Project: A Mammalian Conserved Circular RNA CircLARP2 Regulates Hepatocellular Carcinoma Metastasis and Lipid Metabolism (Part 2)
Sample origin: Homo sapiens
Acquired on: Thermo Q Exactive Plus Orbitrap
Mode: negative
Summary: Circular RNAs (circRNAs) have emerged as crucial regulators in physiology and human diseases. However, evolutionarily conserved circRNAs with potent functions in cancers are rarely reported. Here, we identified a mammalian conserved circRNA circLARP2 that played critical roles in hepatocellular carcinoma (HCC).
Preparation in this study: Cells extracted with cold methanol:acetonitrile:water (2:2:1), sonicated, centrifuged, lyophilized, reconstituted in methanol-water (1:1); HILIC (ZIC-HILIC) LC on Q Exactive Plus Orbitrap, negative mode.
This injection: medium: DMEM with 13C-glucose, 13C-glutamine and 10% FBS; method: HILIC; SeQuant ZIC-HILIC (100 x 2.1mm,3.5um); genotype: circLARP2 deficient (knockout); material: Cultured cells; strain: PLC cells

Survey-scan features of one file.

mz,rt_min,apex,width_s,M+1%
833.602,9.54,3.9e5,2,47
830.592,9.54,3.6e5,3,47
834.527,9.54,1.8e5,3,57
843.636,9.54,1.6e5,3,78
747.556,9.57,8.6e5,3,44
757.590,9.57,3.9e5,4,63
756.587,9.57,3.2e5,4,-
753.580,9.57,3.0e5,3,-
810.527,9.57,2.3e5,2,57
761.606,9.57,1.6e5,3,49
813.538,9.57,1.4e5,2,59
751.571,9.57,1.3e5,4,-
755.584,9.58,3.6e5,4,-
754.581,9.58,3.1e5,4,-
750.543,9.58,3.0e5,3,48
838.595,9.58,1.7e5,2,46
752.576,9.58,2.4e5,4,-
134.894,9.59,8.5e5,3,-
842.465,9.59,3.6e5,3,67
136.891,9.59,2.5e5,4,-
845.475,9.59,2.3e5,3,57
686.513,9.59,1.6e5,4,44
729.568,9.61,7.6e5,3,73
727.561,9.61,6.7e5,3,-
728.564,9.61,6.4e5,3,-
726.558,9.61,5.3e5,4,-
725.555,9.61,4.0e5,3,-
816.449,9.61,4.0e5,3,66
733.581,9.61,3.7e5,4,50
724.552,9.61,3.5e5,3,-
723.547,9.61,2.6e5,3,-
819.459,9.61,1.9e5,3,-
784.511,9.63,1.9e5,4,51
818.591,9.63,1.7e5,2,57
581.526,9.63,1.5e5,3,42
821.601,9.63,1.5e5,3,56
775.598,9.63,5.8e5,2,44
518.385,9.65,3.0e5,2,29
724.528,9.65,2.8e5,3,41
118.030,9.65,1.9e5,7,-
814.597,9.66,8.4e5,3,52
792.555,9.66,5.9e5,3,52
817.608,9.66,2.0e5,3,42
584.526,9.68,2.3e5,2,37
801.625,9.68,1.8e5,3,-
856.569,9.69,2.8e5,3,51
776.560,9.69,2.3e5,3,59
800.622,9.69,1.9e5,3,-
798.615,9.69,1.9e5,3,-
799.618,9.69,1.7e5,3,-
802.629,9.69,1.6e5,3,79
762.563,9.70,1.9e5,3,29
772.599,9.71,1.5e5,3,57
753.554,9.72,8.9e5,3,45
821.602,9.72,3.3e5,3,54
818.592,9.72,2.9e5,3,42
765.596,9.72,2.3e5,3,42
831.635,9.72,2.2e5,3,56
761.581,9.72,1.8e5,3,-
763.592,9.72,1.8e5,3,71
829.629,9.72,1.8e5,3,-
828.625,9.72,1.5e5,3,-
830.631,9.72,1.6e5,3,-
116.921,9.72,5.3e5,14,-
818.533,9.73,2.9e5,3,52
121.029,9.73,1.8e5,11,-
768.555,9.74,2.5e5,5,52
819.624,9.75,2.9e5,3,45
248.960,9.75,2.5e5,3,-
132.868,9.75,1.5e5,3,-
180.973,9.75,1.5e5,3,-
816.613,9.76,5.1e5,3,54
118.030,9.76,2.4e5,5,-
858.585,9.77,2.2e5,4,53
798.624,9.77,1.5e5,4,-
800.631,9.78,2.6e5,4,-
807.655,9.79,3.0e5,4,42
799.628,9.79,2.6e5,4,-
797.621,9.79,1.3e5,4,-
793.608,9.79,8.1e5,3,48
803.641,9.79,5.8e5,4,54
801.635,9.79,4.6e5,3,75
729.555,9.81,4.6e5,4,35
731.563,9.81,1.7e5,3,49
764.583,9.82,1.6e5,3,-
118.030,9.82,1.8e5,2,-
794.533,9.82,1.7e5,7,46
121.029,9.82,1.4e5,3,-
134.895,9.83,7.5e5,2,-
800.455,9.83,5.3e5,2,52
712.570,9.83,4.3e5,3,-
709.559,9.83,3.0e5,3,-
794.571,9.83,2.4e5,3,49
136.891,9.83,2.1e5,2,-
117.919,9.83,2.0e5,19,-
707.553,9.83,1.6e5,3,-
826.471,9.83,1.5e5,2,58
713.573,9.84,5.5e5,3,60
711.566,9.84,4.7e5,3,-
710.563,9.84,3.5e5,4,-
717.586,9.84,2.7e5,3,40
708.556,9.84,2.6e5,3,-
132.868,9.85,1.9e5,4,-
768.517,9.86,8.4e5,3,45
102.932,9.86,7.5e5,6,-
730.537,9.86,3.3e5,3,41
836.504,9.86,2.4e5,3,53
771.527,9.86,1.8e5,3,40
128.950,9.86,1.8e5,6,-
156.981,9.86,1.7e5,6,-
131.944,9.86,4.3e5,6,9
159.975,9.86,3.9e5,6,10
248.960,9.87,8.3e5,3,3
316.948,9.87,4.7e5,3,7
180.973,9.87,4.5e5,3,4
118.030,9.87,2.4e5,10,-
117.919,9.87,2.3e5,5,-
121.029,9.87,2.2e5,8,-
198.931,9.87,1.6e5,4,-
776.560,9.87,1.5e5,3,66
384.935,9.87,1.8e5,3,-
395.389,9.89,5.0e5,3,32
610.542,9.90,4.8e5,3,43
768.555,9.90,2.2e5,3,51
864.644,9.90,2.1e5,3,72
861.634,9.90,3.6e5,3,67
858.624,9.91,4.7e5,3,52
863.641,9.91,4.6e5,3,-
841.639,9.95,2.4e5,4,-
840.635,9.95,2.3e5,4,-
832.609,9.95,8.9e5,4,49
835.619,9.95,7.9e5,4,55
845.652,9.95,5.3e5,4,85
844.648,9.95,4.5e5,4,-
849.665,9.95,4.2e5,4,48
843.645,9.95,3.9e5,4,-
842.642,9.95,3.4e5,4,-
900.597,9.98,1.4e5,6,61
903.606,9.98,1.3e5,5,59
132.868,10.00,2.8e5,2,-
121.029,10.00,2.6e5,4,-
752.561,10.00,1.3e5,6,60
198.931,10.01,6.2e5,5,-
588.898,10.01,4.2e5,3,14
238.932,10.01,3.6e5,3,-
118.030,10.01,3.3e5,3,-
306.919,10.01,2.8e5,3,-
249.964,10.01,2.1e5,5,-
134.047,10.01,1.8e5,7,-
470.881,10.01,1.3e5,3,18
102.957,10.02,2.3e5,4,-
402.894,10.03,2.5e5,3,12
117.919,10.03,2.5e5,4,-
656.885,10.03,1.9e5,3,11
520.910,10.03,6.4e5,3,-
334.907,10.03,2.8e5,3,12
266.919,10.03,1.9e5,5,14
129.976,10.03,1.7e5,5,-
374.907,10.03,1.6e5,3,-
770.571,10.04,1.4e5,5,-
923.649,10.05,1.5e5,3,-
855.660,10.06,4.0e5,3,51
859.673,10.06,1.4e5,3,48
714.545,10.09,2.4e5,3,48
747.566,10.10,7.6e5,3,52
756.596,10.10,4.0e5,3,-
758.602,10.10,3.6e5,3,-
755.593,10.10,3.3e5,3,-
754.589,10.10,3.1e5,3,-
752.585,10.10,2.4e5,3,-
753.587,10.10,2.1e5,2,-
763.619,10.10,1.4e5,3,68
812.543,10.10,7.0e5,4,56
757.599,10.10,3.8e5,3,-
132.868,10.10,2.9e5,3,-
815.553,10.10,2.3e5,3,45
759.606,10.11,3.8e5,3,68
217.952,10.11,2.9e5,26,-
880.531,10.11,2.6e5,4,51
652.564,10.11,1.5e5,3,46
642.531,10.11,1.5e5,3,41
948.518,10.11,1.4e5,4,49
639.521,10.11,1.4e5,3,60
132.868,10.13,3.4e5,2,-
829.645,10.13,2.5e5,3,55
245.984,10.13,2.0e5,17,-
223.028,10.13,1.7e5,2,-
165.041,10.13,1.5e5,3,-
118.030,10.13,3.1e5,6,-
173.962,10.14,2.0e5,18,-
803.629,10.15,2.3e5,3,53
132.868,10.16,4.1e5,3,-
609.558,10.18,5.4e5,2,42
695.504,10.18,1.7e5,3,49
884.601,10.18,5.7e5,3,53
952.588,10.18,3.0e5,3,52
281.248,10.18,1.4e5,20,-
102.957,10.21,3.0e5,6,-
642.532,10.22,1.4e5,3,33
159.975,10.23,7.6e5,9,-
